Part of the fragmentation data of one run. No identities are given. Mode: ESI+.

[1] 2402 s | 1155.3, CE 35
│ mass/charge │ rel. int. │
│ 381.4 │ 4 │
│ 397.2 │ 5 │
│ 407.0 │ 5 │
│ 409.2 │ 32 │
│ 425.1 │ 11 │
│ 427.0 │ 5 │
│ 431.3 │ 4 │
│ 451.1 │ 9 │
│ 453.2 │ 4 │
│ 535.2 │ 13 │
│ 545.2 │ 4 │
│ 559.1 │ 11 │
│ 561.2 │ 10 │
│ 577.0 │ 100 │
│ 579.0 │ 42 │
│ 589.3 │ 4 │
│ 695.1 │ 6 │
│ 706.7 │ 5 │
│ 715.3 │ 17 │
│ 721.0 │ 7 │
│ 741.3 │ 11 │
│ 805.1 │ 7 │
│ 823.1 │ 11 │
│ 849.2 │ 5 │
│ 864.7 │ 23 │
│ 867.0 │ 64 │
│ 877.2 │ 5 │
│ 878.6 │ 4 │
│ 967.0 │ 7 │
│ 985.4 │ 12 │
│ 994.2 │ 4 │
│ 1003.2 │ 29 │
│ 1004.4 │ 4 │
│ 1027.6 │ 4 │
│ 1029.0 │ 5 │
│ 1137.0 │ 6 │

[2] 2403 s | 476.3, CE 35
│ mass/charge │ rel. int. │
│ 459.2 │ 100 │

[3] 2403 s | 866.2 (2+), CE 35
│ mass/charge │ rel. int. │
│ 287.3 │ 32 │
│ 288.9 │ 17 │
│ 409.0 │ 26 │
│ 426.7 │ 17 │
│ 451.2 │ 19 │
│ 452.1 │ 23 │
│ 453.2 │ 36 │
│ 533.4 │ 25 │
│ 534.1 │ 41 │
│ 535.3 │ 23 │
│ 559.4 │ 23 │
│ 574.5 │ 19 │
│ 576.3 │ 38 │
│ 577.0 │ 100 │
│ 578.2 │ 21 │
│ 583.4 │ 24 │
│ 618.2 │ 17 │
│ 677.2 │ 19 │
│ 695.1 │ 61 │
│ 696.2 │ 55 │
│ 709.4 │ 43 │
│ 713.2 │ 58 │
│ 714.2 │ 22 │
│ 739.2 │ 16 │
│ 780.9 │ 56 │
│ 788.4 │ 18 │
│ 790.5 │ 39 │
│ 847.3 │ 33 │
│ 848.1 │ 49 │
│ 986.9 │ 19 │
│ 1152.2 │ 18 │
│ 1155.0 │ 37 │
│ 1289.5 │ 20 │
│ 1302.1 │ 20 │
│ 1442.6 │ 27 │
│ 1443.3 │ 66 │

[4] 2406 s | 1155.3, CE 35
│ mass/charge │ rel. int. │
│ 371.2 │ 5 │
│ 409.2 │ 23 │
│ 419.2 │ 11 │
│ 436.0 │ 4 │
│ 451.1 │ 15 │
│ 537.5 │ 13 │
│ 559.1 │ 16 │
│ 569.2 │ 10 │
│ 577.0 │ 100 │
│ 578.3 │ 12 │
│ 579.1 │ 9 │
│ 589.2 │ 13 │
│ 590.2 │ 5 │
│ 694.9 │ 5 │
│ 696.5 │ 7 │
│ 697.3 │ 9 │
│ 699.4 │ 20 │
│ 707.7 │ 4 │
│ 715.4 │ 10 │
│ 735.2 │ 4 │
│ 787.5 │ 17 │
│ 796.3 │ 8 │
│ 805.3 │ 21 │
│ 823.4 │ 13 │
│ 849.3 │ 5 │
│ 863.4 │ 10 │
│ 864.9 │ 12 │
│ 866.5 │ 13 │
│ 867.2 │ 50 │
│ 909.1 │ 13 │
│ 985.2 │ 73 │
│ 987.5 │ 5 │
│ 1002.0 │ 8 │
│ 1003.4 │ 24 │
│ 1029.0 │ 5 │
│ 1137.0 │ 8 │

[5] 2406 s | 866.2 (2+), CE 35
│ mass/charge │ rel. int. │
│ 259.0 │ 19 │
│ 287.2 │ 21 │
│ 288.4 │ 14 │
│ 289.2 │ 28 │
│ 408.7 │ 28 │
│ 410.2 │ 14 │
│ 451.0 │ 22 │
│ 452.0 │ 14 │
│ 517.2 │ 20 │
│ 529.2 │ 11 │
│ 533.3 │ 51 │
│ 534.2 │ 19 │
│ 560.1 │ 13 │
│ 562.1 │ 14 │
│ 562.9 │ 12 │
│ 575.1 │ 32 │
│ 577.1 │ 100 │
│ 578.1 │ 32 │
│ 619.0 │ 15 │
│ 677.4 │ 22 │
│ 679.6 │ 11 │
│ 695.0 │ 19 │
│ 713.2 │ 44 │
│ 714.1 │ 34 │
│ 722.0 │ 12 │
│ 789.9 │ 11 │
│ 847.2 │ 17 │
│ 848.0 │ 26 │
│ 1153.0 │ 30 │
│ 1155.0 │ 66 │
│ 1197.5 │ 13 │
│ 1439.4 │ 11 │
│ 1440.5 │ 10 │
│ 1441.2 │ 14 │
│ 1442.6 │ 53 │
│ 1443.2 │ 29 │

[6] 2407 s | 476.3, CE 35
│ mass/charge │ rel. int. │
│ 459.3 │ 100 │

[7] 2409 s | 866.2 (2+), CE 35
│ mass/charge │ rel. int. │
│ 247.1 │ 20 │
│ 289.0 │ 15 │
│ 301.0 │ 20 │
│ 357.3 │ 10 │
│ 397.2 │ 16 │
│ 407.1 │ 12 │
│ 409.2 │ 31 │
│ 439.2 │ 10 │
│ 451.1 │ 21 │
│ 453.2 │ 10 │
│ 505.3 │ 11 │
│ 514.4 │ 11 │
│ 533.3 │ 60 │
│ 559.1 │ 29 │
│ 560.3 │ 10 │
│ 574.9 │ 27 │
│ 577.1 │ 100 │
│ 578.1 │ 23 │
│ 582.2 │ 19 │
│ 695.2 │ 37 │
│ 697.2 │ 11 │
│ 700.2 │ 23 │
│ 713.3 │ 72 │
│ 714.2 │ 40 │
│ 722.2 │ 11 │
│ 727.1 │ 42 │
│ 738.8 │ 13 │
│ 742.9 │ 13 │
│ 781.3 │ 22 │
│ 847.9 │ 21 │
│ 1154.5 │ 13 │
│ 1155.3 │ 19 │
│ 1197.1 │ 16 │
│ 1273.1 │ 12 │
│ 1442.9 │ 34 │
│ 1443.5 │ 12 │

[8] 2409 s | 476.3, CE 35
│ mass/charge │ rel. int. │
│ 459.3 │ 100 │

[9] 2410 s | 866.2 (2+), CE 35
│ mass/charge │ rel. int. │
│ 271.1 │ 8 │
│ 289.2 │ 24 │
│ 291.1 │ 9 │
│ 407.1 │ 8 │
│ 409.1 │ 9 │
│ 410.1 │ 9 │
│ 425.1 │ 8 │
│ 534.4 │ 8 │
│ 535.2 │ 7 │
│ 575.2 │ 10 │
│ 576.2 │ 7 │
│ 577.1 │ 39 │
│ 578.1 │ 33 │
│ 579.0 │ 16 │
│ 680.4 │ 6 │
│ 695.3 │ 7 │
│ 696.3 │ 11 │
│ 706.4 │ 9 │
│ 713.2 │ 8 │
│ 714.2 │ 37 │
│ 721.4 │ 8 │
│ 722.2 │ 11 │
│ 727.4 │ 9 │
│ 781.1 │ 9 │
│ 790.1 │ 15 │
│ 803.2 │ 7 │
│ 830.1 │ 6 │
│ 1152.2 │ 13 │
│ 1153.1 │ 37 │
│ 1153.8 │ 11 │
│ 1155.0 │ 53 │
│ 1156.1 │ 10 │
│ 1426.0 │ 9 │
│ 1441.0 │ 55 │
│ 1443.0 │ 100 │
│ 1444.1 │ 17 │

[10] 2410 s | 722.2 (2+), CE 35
│ mass/charge │ rel. int. │
│ 289.0 │ 20 │
│ 291.1 │ 28 │
│ 409.2 │ 8 │
│ 427.2 │ 3 │
│ 453.0 │ 10 │
│ 481.0 │ 4 │
│ 492.1 │ 7 │
│ 535.3 │ 4 │
│ 552.3 │ 7 │
│ 558.9 │ 10 │
│ 561.1 │ 6 │
│ 577.1 │ 59 │
│ 577.9 │ 9 │
│ 579.0 │ 20 │
│ 579.7 │ 4 │
│ 628.2 │ 10 │
│ 637.1 │ 27 │
│ 645.2 │ 7 │
│ 646.2 │ 25 │
│ 695.5 │ 6 │
│ 697.1 │ 3 │
│ 703.1 │ 7 │
│ 741.0 │ 9 │
│ 839.0 │ 4 │
│ 847.2 │ 4 │
│ 849.3 │ 5 │
│ 865.0 │ 37 │
│ 867.0 │ 26 │
│ 909.1 │ 5 │
│ 991.1 │ 14 │
│ 1001.2 │ 6 │
│ 1003.2 │ 4 │
│ 1152.9 │ 100 │
│ 1154.2 │ 8 │
│ 1155.1 │ 41 │
│ 1197.2 │ 4 │

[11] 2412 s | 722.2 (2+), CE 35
│ mass/charge │ rel. int. │
│ 289.1 │ 7 │
│ 291.1 │ 20 │
│ 407.0 │ 3 │
│ 409.4 │ 3 │
│ 411.0 │ 3 │
│ 425.2 │ 4 │
│ 453.1 │ 3 │
│ 501.4 │ 5 │
│ 551.2 │ 3 │
│ 558.9 │ 5 │
│ 561.2 │ 6 │
│ 577.1 │ 61 │
│ 579.1 │ 32 │
│ 583.1 │ 3 │
│ 585.1 │ 3 │
│ 628.4 │ 4 │
│ 637.1 │ 22 │
│ 646.1 │ 19 │
│ 659.4 │ 4 │
│ 695.2 │ 3 │
│ 703.1 │ 11 │
│ 704.1 │ 5 │
│ 740.8 │ 3 │
│ 741.4 │ 3 │
│ 846.8 │ 3 │
│ 847.5 │ 4 │
│ 849.3 │ 3 │
│ 864.6 │ 7 │
│ 865.3 │ 19 │
│ 867.1 │ 7 │
│ 990.8 │ 13 │
│ 991.5 │ 3 │
│ 1152.9 │ 100 │
│ 1153.7 │ 6 │
│ 1155.1 │ 26 │
│ 1197.2 │ 3 │

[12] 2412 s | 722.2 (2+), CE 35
│ mass/charge │ rel. int. │
│ 247.0 │ 3 │
│ 271.1 │ 3 │
│ 272.8 │ 2 │
│ 289.1 │ 7 │
│ 291.0 │ 34 │
│ 301.2 │ 3 │
│ 407.1 │ 2 │
│ 409.3 │ 3 │
│ 411.0 │ 3 │
│ 425.1 │ 3 │
│ 435.3 │ 2 │
│ 453.1 │ 6 │
│ 492.1 │ 3 │
│ 535.3 │ 3 │
│ 556.1 │ 3 │
│ 559.2 │ 6 │
│ 560.6 │ 3 │
│ 561.3 │ 4 │
│ 577.0 │ 48 │
│ 577.8 │ 3 │
│ 579.1 │ 16 │
│ 637.2 │ 27 │
│ 646.1 │ 8 │
│ 659.1 │ 3 │
│ 697.1 │ 4 │
│ 703.0 │ 4 │
│ 704.1 │ 2 │
│ 864.5 │ 7 │
│ 865.1 │ 29 │
│ 866.9 │ 13 │
│ 991.0 │ 5 │
│ 1003.3 │ 3 │
│ 1153.0 │ 100 │
│ 1154.4 │ 13 │
│ 1155.0 │ 22 │
│ 1156.2 │ 2 │

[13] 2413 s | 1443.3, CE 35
│ mass/charge │ rel. int. │
│ 513.2 │ 29 │
│ 532.5 │ 17 │
│ 541.2 │ 20 │
│ 556.2 │ 21 │
│ 559.0 │ 24 │
│ 576.7 │ 43 │
│ 578.1 │ 43 │
│ 582.2 │ 18 │
│ 663.4 │ 20 │
│ 684.7 │ 43 │
│ 694.3 │ 41 │
│ 696.5 │ 21 │
│ 697.2 │ 26 │
│ 830.3 │ 35 │
│ 848.1 │ 46 │
│ 864.3 │ 37 │
│ 865.1 │ 81 │
│ 866.0 │ 63 │
│ 982.4 │ 59 │
│ 1091.1 │ 24 │
│ 1120.1 │ 60 │
│ 1134.0 │ 29 │
│ 1136.0 │ 43 │
│ 1152.0 │ 27 │
│ 1153.6 │ 100 │
│ 1154.2 │ 32 │
│ 1217.2 │ 30 │
│ 1254.3 │ 29 │
│ 1272.4 │ 22 │
│ 1273.8 │ 33 │
│ 1289.6 │ 17 │
│ 1290.3 │ 45 │
│ 1298.3 │ 30 │
│ 1317.2 │ 16 │
│ 1370.5 │ 20 │
│ 1407.1 │ 36 │

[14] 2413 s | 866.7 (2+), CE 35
│ mass/charge │ rel. int. │
│ 271.1 │ 23 │
│ 289.0 │ 24 │
│ 291.1 │ 11 │
│ 451.3 │ 9 │
│ 452.2 │ 8 │
│ 517.3 │ 13 │
│ 533.0 │ 12 │
│ 534.0 │ 12 │
│ 558.9 │ 9 │
│ 576.9 │ 69 │
│ 578.1 │ 42 │
│ 579.0 │ 10 │
│ 636.3 │ 15 │
│ 696.2 │ 38 │
│ 697.2 │ 9 │
│ 714.1 │ 32 │
│ 719.5 │ 10 │
│ 721.1 │ 11 │
│ 728.5 │ 13 │
│ 763.0 │ 8 │
│ 781.2 │ 16 │
│ 782.2 │ 12 │
│ 790.3 │ 26 │
│ 803.6 │ 14 │
│ 848.2 │ 12 │
│ 1137.1 │ 8 │
│ 1152.7 │ 34 │
│ 1153.5 │ 12 │
│ 1155.0 │ 72 │
│ 1156.0 │ 8 │
│ 1291.1 │ 9 │
│ 1316.8 │ 8 │
│ 1440.6 │ 29 │
│ 1441.5 │ 20 │
│ 1443.0 │ 100 │
│ 1444.1 │ 16 │

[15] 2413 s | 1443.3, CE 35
│ mass/charge │ rel. int. │
│ 409.2 │ 5 │
│ 437.0 │ 6 │
│ 450.9 │ 4 │
│ 517.2 │ 4 │
│ 535.2 │ 4 │
│ 557.1 │ 3 │
│ 559.1 │ 12 │
│ 577.1 │ 63 │
│ 579.0 │ 23 │
│ 679.3 │ 3 │
│ 695.1 │ 14 │
│ 697.3 │ 7 │
│ 705.3 │ 4 │
│ 713.1 │ 7 │
│ 715.1 │ 5 │
│ 740.9 │ 9 │
│ 831.2 │ 3 │
│ 847.1 │ 18 │
│ 849.1 │ 10 │
│ 865.0 │ 79 │
│ 867.1 │ 68 │
│ 983.2 │ 5 │
│ 985.0 │ 6 │
│ 1001.3 │ 13 │
│ 1002.9 │ 10 │
│ 1029.0 │ 8 │
│ 1111.1 │ 7 │
│ 1135.1 │ 7 │
│ 1136.8 │ 4 │
│ 1153.0 │ 27 │
│ 1155.0 │ 100 │
│ 1272.5 │ 6 │
│ 1273.3 │ 11 │
│ 1275.3 │ 7 │
│ 1291.3 │ 15 │
│ 1425.2 │ 4 │

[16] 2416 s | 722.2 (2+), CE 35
│ mass/charge │ rel. int. │
│ 247.0 │ 6 │
│ 271.1 │ 9 │
│ 289.1 │ 21 │
│ 291.1 │ 29 │
│ 409.1 │ 8 │
│ 411.2 │ 5 │
│ 451.1 │ 5 │
│ 452.9 │ 10 │
│ 501.1 │ 6 │
│ 504.3 │ 6 │
│ 556.2 │ 3 │
│ 559.2 │ 5 │
│ 561.3 │ 7 │
│ 570.8 │ 4 │
│ 577.1 │ 52 │
│ 579.1 │ 33 │
│ 583.1 │ 5 │
│ 637.2 │ 29 │
│ 646.2 │ 15 │
│ 653.3 │ 6 │
│ 697.2 │ 4 │
│ 702.7 │ 13 │
│ 741.1 │ 6 │
│ 847.0 │ 7 │
│ 864.5 │ 4 │
│ 865.1 │ 47 │
│ 867.0 │ 13 │
│ 908.9 │ 4 │
│ 991.3 │ 4 │
│ 1001.1 │ 4 │
│ 1135.1 │ 8 │
│ 1136.9 │ 5 │
│ 1152.4 │ 15 │
│ 1153.1 │ 100 │
│ 1155.0 │ 49 │
│ 1196.9 │ 4 │

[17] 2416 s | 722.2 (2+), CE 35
│ mass/charge │ rel. int. │
│ 247.1 │ 3 │
│ 271.1 │ 3 │
│ 289.1 │ 9 │
│ 291.0 │ 33 │
│ 409.2 │ 6 │
│ 411.1 │ 3 │
│ 425.0 │ 3 │
│ 453.2 │ 6 │
│ 501.0 │ 3 │
│ 556.1 │ 2 │
│ 559.1 │ 3 │
│ 561.1 │ 4 │
│ 562.1 │ 2 │
│ 568.1 │ 2 │
│ 574.2 │ 3 │
│ 577.0 │ 52 │
│ 578.4 │ 5 │
│ 579.1 │ 16 │
│ 637.0 │ 18 │
│ 638.0 │ 2 │
│ 646.1 │ 10 │
│ 702.9 │ 3 │
│ 741.0 │ 2 │
│ 846.9 │ 2 │
│ 848.7 │ 4 │
│ 864.4 │ 4 │
│ 865.1 │ 24 │
│ 866.3 │ 3 │
│ 867.2 │ 8 │
│ 985.0 │ 2 │
│ 991.1 │ 6 │
│ 1134.9 │ 2 │
│ 1152.3 │ 9 │
│ 1152.9 │ 100 │
│ 1154.4 │ 11 │
│ 1155.1 │ 18 │

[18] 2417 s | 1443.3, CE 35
│ mass/charge │ rel. int. │
│ 425.2 │ 45 │
│ 426.4 │ 43 │
│ 451.3 │ 25 │
│ 491.1 │ 22 │
│ 553.5 │ 36 │
│ 556.1 │ 90 │
│ 575.2 │ 46 │
│ 577.1 │ 64 │
│ 681.1 │ 33 │
│ 694.4 │ 31 │
│ 695.5 │ 31 │
│ 698.2 │ 38 │
│ 845.3 │ 63 │
│ 848.4 │ 23 │
│ 863.0 │ 46 │
│ 866.2 │ 27 │
│ 876.0 │ 24 │
│ 932.9 │ 26 │
│ 966.1 │ 26 │
│ 968.2 │ 24 │
│ 979.1 │ 29 │
│ 1002.3 │ 23 │
│ 1116.6 │ 50 │
│ 1127.5 │ 38 │
│ 1138.0 │ 54 │
│ 1146.4 │ 39 │
│ 1151.2 │ 30 │
│ 1152.0 │ 57 │
│ 1153.2 │ 100 │
│ 1154.1 │ 54 │
│ 1236.5 │ 27 │
│ 1254.5 │ 35 │
│ 1272.6 │ 23 │
│ 1273.8 │ 43 │
│ 1290.5 │ 53 │
│ 1424.2 │ 37 │

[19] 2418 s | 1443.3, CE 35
│ mass/charge │ rel. int. │
│ 409.1 │ 9 │
│ 425.1 │ 5 │
│ 433.1 │ 4 │
│ 535.1 │ 8 │
│ 559.1 │ 8 │
│ 577.0 │ 67 │
│ 577.8 │ 4 │
│ 579.1 │ 31 │
│ 695.2 │ 13 │
│ 697.2 │ 5 │
│ 713.1 │ 5 │
│ 715.1 │ 7 │
│ 741.0 │ 8 │
│ 823.5 │ 3 │
│ 831.0 │ 4 │
│ 847.0 │ 20 │
│ 848.2 │ 6 │
│ 865.0 │ 74 │
│ 867.0 │ 84 │
│ 983.3 │ 7 │
│ 985.4 │ 11 │
│ 1001.0 │ 8 │
│ 1003.1 │ 12 │
│ 1011.0 │ 4 │
│ 1029.0 │ 5 │
│ 1135.1 │ 5 │
│ 1136.9 │ 6 │
│ 1152.5 │ 4 │
│ 1153.2 │ 5 │
│ 1155.1 │ 100 │
│ 1255.2 │ 5 │
│ 1272.8 │ 5 │
│ 1273.4 │ 12 │
│ 1275.2 │ 6 │
│ 1291.2 │ 15 │
│ 1317.1 │ 3 │

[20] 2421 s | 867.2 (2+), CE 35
│ mass/charge │ rel. int. │
│ 247.1 │ 8 │
│ 271.1 │ 9 │
│ 289.1 │ 17 │
│ 291.1 │ 8 │
│ 301.2 │ 5 │
│ 397.2 │ 6 │
│ 407.0 │ 13 │
│ 409.3 │ 29 │
│ 425.1 │ 18 │
│ 451.1 │ 16 │
│ 453.1 │ 9 │
│ 517.2 │ 9 │
│ 535.2 │ 11 │
│ 559.3 │ 6 │
│ 561.2 │ 6 │
│ 577.0 │ 100 │
│ 578.2 │ 9 │
│ 579.1 │ 28 │
│ 589.2 │ 6 │
│ 679.5 │ 5 │
│ 697.1 │ 26 │
│ 699.2 │ 8 │
│ 714.1 │ 12 │
│ 715.2 │ 21 │
│ 721.6 │ 6 │
│ 741.1 │ 12 │
│ 781.3 │ 10 │
│ 790.3 │ 12 │
│ 848.0 │ 7 │
│ 1152.9 │ 13 │
│ 1153.9 │ 6 │
│ 1155.0 │ 20 │
│ 1441.0 │ 34 │
│ 1442.0 │ 33 │
│ 1443.1 │ 22 │
│ 1444.0 │ 15 │

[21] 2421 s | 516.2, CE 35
│ mass/charge │ rel. int. │
│ 161.9 │ 21 │
│ 179.0 │ 77 │
│ 191.1 │ 3 │
│ 209.1 │ 6 │
│ 241.0 │ 5 │
│ 284.1 │ 7 │
│ 308.2 │ 14 │
│ 387.2 │ 100 │
│ 441.3 │ 19 │
│ 498.4 │ 3 │

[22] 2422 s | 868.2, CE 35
│ mass/charge │ rel. int. │
│ 247.1 │ 7 │
│ 271.1 │ 4 │
│ 287.1 │ 8 │
│ 289.0 │ 13 │
│ 291.2 │ 4 │
│ 301.2 │ 5 │
│ 397.2 │ 5 │
│ 407.2 │ 10 │
│ 409.1 │ 35 │
│ 410.1 │ 7 │
│ 425.0 │ 17 │
│ 427.1 │ 7 │
│ 433.1 │ 4 │
│ 451.0 │ 13 │
│ 452.3 │ 5 │
│ 453.1 │ 8 │
│ 517.3 │ 8 │
│ 535.1 │ 19 │
│ 535.9 │ 8 │
│ 541.1 │ 5 │
│ 559.1 │ 13 │
│ 560.2 │ 5 │
│ 561.0 │ 7 │
│ 571.4 │ 4 │
│ 577.0 │ 100 │
│ 578.1 │ 32 │
│ 579.2 │ 46 │
│ 580.2 │ 9 │
│ 589.0 │ 6 │
│ 621.0 │ 9 │
│ 697.1 │ 17 │
│ 698.3 │ 10 │
│ 699.2 │ 7 │
│ 715.1 │ 32 │
│ 716.1 │ 8 │
│ 849.0 │ 4 │

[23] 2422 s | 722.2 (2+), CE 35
│ mass/charge │ rel. int. │
│ 247.1 │ 4 │
│ 271.2 │ 5 │
│ 273.1 │ 2 │
│ 289.1 │ 11 │
│ 291.1 │ 30 │
│ 301.0 │ 2 │
│ 407.3 │ 2 │
│ 409.1 │ 4 │
│ 411.3 │ 4 │
│ 425.0 │ 4 │
│ 453.3 │ 4 │
│ 534.9 │ 2 │
│ 552.4 │ 2 │
│ 558.6 │ 3 │
│ 561.3 │ 10 │
│ 568.1 │ 2 │
│ 577.1 │ 60 │
│ 578.3 │ 5 │
│ 579.2 │ 20 │
│ 637.3 │ 29 │
│ 646.1 │ 12 │
│ 652.3 │ 2 │
│ 697.0 │ 3 │
│ 703.0 │ 9 │
│ 741.2 │ 4 │
│ 865.0 │ 33 │
│ 867.0 │ 15 │
│ 985.1 │ 2 │
│ 991.1 │ 7 │
│ 1033.1 │ 3 │
│ 1152.3 │ 18 │
│ 1153.0 │ 100 │
│ 1154.3 │ 17 │
│ 1155.0 │ 17 │
│ 1156.1 │ 3 │

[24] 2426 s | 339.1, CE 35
│ mass/charge │ rel. int. │
│ 119.0 │ 2 │
│ 146.9 │ 100 │

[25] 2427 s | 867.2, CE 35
│ mass/charge │ rel. int. │
│ 271.1 │ 8 │
│ 289.2 │ 15 │
│ 367.1 │ 8 │
│ 408.4 │ 9 │
│ 409.5 │ 14 │
│ 410.2 │ 22 │
│ 411.2 │ 13 │
│ 425.1 │ 28 │
│ 426.0 │ 24 │
│ 428.3 │ 10 │
│ 434.2 │ 8 │
│ 437.3 │ 9 │
│ 438.4 │ 11 │
│ 440.3 │ 8 │
│ 452.1 │ 7 │
│ 453.2 │ 8 │
│ 455.1 │ 10 │
│ 518.2 │ 11 │
│ 535.2 │ 15 │
│ 537.0 │ 10 │
│ 560.3 │ 12 │
│ 561.4 │ 8 │
│ 577.0 │ 30 │
│ 578.0 │ 100 │
│ 579.1 │ 52 │
│ 580.0 │ 50 │
│ 581.1 │ 8 │
│ 622.9 │ 7 │
│ 698.3 │ 15 │
│ 699.2 │ 13 │
│ 700.3 │ 21 │
│ 700.9 │ 8 │
│ 716.4 │ 35 │
│ 717.2 │ 22 │
│ 724.8 │ 9 │
│ 846.4 │ 8 │

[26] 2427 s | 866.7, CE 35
│ mass/charge │ rel. int. │
│ 247.2 │ 15 │
│ 261.2 │ 7 │
│ 271.1 │ 8 │
│ 283.1 │ 10 │
│ 287.1 │ 8 │
│ 289.0 │ 13 │
│ 291.1 │ 32 │
│ 365.9 │ 7 │
│ 408.1 │ 6 │
│ 409.3 │ 20 │
│ 410.3 │ 13 │
│ 425.1 │ 12 │
│ 435.5 │ 9 │
│ 449.2 │ 7 │
│ 534.8 │ 13 │
│ 539.2 │ 6 │
│ 540.4 │ 9 │
│ 558.2 │ 6 │
│ 559.1 │ 12 │
│ 560.4 │ 9 │
│ 574.2 │ 6 │
│ 577.0 │ 100 │
│ 578.2 │ 51 │
│ 579.3 │ 20 │
│ 588.6 │ 6 │
│ 642.0 │ 7 │
│ 696.3 │ 31 │
│ 714.2 │ 67 │
│ 718.3 │ 9 │
│ 721.2 │ 18 │
│ 721.9 │ 16 │
│ 739.4 │ 7 │
│ 781.2 │ 6 │
│ 790.0 │ 6 │
│ 847.9 │ 18 │
│ 852.4 │ 9 │

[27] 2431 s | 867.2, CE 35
│ mass/charge │ rel. int. │
│ 289.2 │ 15 │
│ 290.1 │ 11 │
│ 291.2 │ 8 │
│ 292.1 │ 11 │
│ 367.3 │ 5 │
│ 407.4 │ 27 │
│ 408.2 │ 9 │
│ 409.2 │ 27 │
│ 410.2 │ 23 │
│ 411.3 │ 19 │
│ 419.3 │ 9 │
│ 422.0 │ 6 │
│ 425.2 │ 23 │
│ 426.2 │ 9 │
│ 427.2 │ 24 │
│ 437.2 │ 6 │
│ 451.1 │ 23 │
│ 518.4 │ 20 │
│ 536.2 │ 11 │
│ 537.0 │ 14 │
│ 558.8 │ 6 │
│ 560.8 │ 9 │
│ 577.1 │ 52 │
│ 578.1 │ 100 │
│ 579.1 │ 87 │
│ 580.1 │ 66 │
│ 581.2 │ 17 │
│ 698.1 │ 26 │
│ 699.2 │ 10 │
│ 700.1 │ 10 │
│ 701.1 │ 18 │
│ 715.3 │ 5 │
│ 716.1 │ 5 │
│ 717.1 │ 23 │
│ 743.1 │ 6 │
│ 851.1 │ 10 │

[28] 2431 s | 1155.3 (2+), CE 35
│ mass/charge │ rel. int. │
│ 397.0 │ 18 │
│ 409.0 │ 55 │
│ 427.5 │ 15 │
│ 437.4 │ 18 │
│ 450.1 │ 35 │
│ 450.9 │ 37 │
│ 517.3 │ 64 │
│ 559.0 │ 25 │
│ 575.5 │ 24 │
│ 576.9 │ 96 │
│ 578.1 │ 42 │
│ 579.0 │ 14 │
│ 586.9 │ 16 │
│ 621.0 │ 16 │
│ 695.6 │ 19 │
│ 704.2 │ 32 │
│ 713.1 │ 24 │
│ 714.0 │ 29 │
│ 719.2 │ 18 │
│ 815.4 │ 16 │
│ 831.2 │ 62 │
│ 832.4 │ 51 │
│ 865.3 │ 25 │
│ 865.9 │ 73 │
│ 867.2 │ 78 │
│ 890.2 │ 36 │
│ 907.3 │ 19 │
│ 984.3 │ 100 │
│ 1003.2 │ 32 │
│ 1010.3 │ 27 │
│ 1118.9 │ 16 │
│ 1133.8 │ 46 │
│ 1135.9 │ 21 │
│ 1137.4 │ 35 │
│ 1138.1 │ 17 │
│ 1441.2 │ 30 │

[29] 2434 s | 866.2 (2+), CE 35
│ mass/charge │ rel. int. │
│ 247.0 │ 14 │
│ 260.9 │ 12 │
│ 270.8 │ 10 │
│ 287.0 │ 19 │
│ 378.8 │ 25 │
│ 409.0 │ 38 │
│ 420.1 │ 12 │
│ 550.8 │ 14 │
│ 559.1 │ 17 │
│ 571.9 │ 11 │
│ 575.3 │ 20 │
│ 577.0 │ 100 │
│ 578.2 │ 18 │
│ 620.0 │ 9 │
│ 645.2 │ 12 │
│ 680.3 │ 10 │
│ 695.3 │ 37 │
│ 696.1 │ 26 │
│ 698.3 │ 23 │
│ 708.4 │ 14 │
│ 710.9 │ 13 │
│ 713.2 │ 50 │
│ 714.1 │ 20 │
│ 739.5 │ 36 │
│ 758.0 │ 12 │
│ 829.7 │ 9 │
│ 846.8 │ 10 │
│ 847.9 │ 19 │
│ 990.5 │ 16 │
│ 1041.4 │ 16 │
│ 1059.1 │ 11 │
│ 1072.3 │ 24 │
│ 1152.8 │ 9 │
│ 1440.7 │ 21 │
│ 1441.5 │ 15 │
│ 1442.9 │ 13 │

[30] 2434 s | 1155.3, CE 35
│ mass/charge │ rel. int. │
│ 380.9 │ 22 │
│ 409.0 │ 71 │
│ 426.1 │ 48 │
│ 451.1 │ 25 │
│ 453.0 │ 28 │
│ 530.8 │ 28 │
│ 533.6 │ 26 │
│ 535.2 │ 39 │
│ 541.5 │ 20 │
│ 543.1 │ 31 │
│ 559.3 │ 23 │
│ 577.0 │ 100 │
│ 577.9 │ 58 │
│ 579.0 │ 30 │
│ 680.0 │ 83 │
│ 712.5 │ 48 │
│ 714.0 │ 44 │
│ 738.1 │ 21 │
│ 740.1 │ 39 │
│ 741.5 │ 27 │
│ 788.3 │ 24 │
│ 846.4 │ 35 │
│ 847.6 │ 31 │
│ 864.6 │ 45 │
│ 865.3 │ 49 │
│ 866.2 │ 46 │
│ 867.2 │ 70 │
│ 876.0 │ 24 │
│ 983.9 │ 31 │
│ 985.1 │ 60 │
│ 986.3 │ 18 │
│ 1001.9 │ 27 │
│ 1003.0 │ 63 │
│ 1010.2 │ 19 │
│ 1011.2 │ 20 │
│ 1136.1 │ 21 │

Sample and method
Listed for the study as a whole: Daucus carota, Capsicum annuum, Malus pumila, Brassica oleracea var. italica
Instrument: LTQ-FT (Thermo Fisher Scientific)
Run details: isolate: KDRI2022_SE62_KP001; organism: Malus pumila; tissue: fruit
Data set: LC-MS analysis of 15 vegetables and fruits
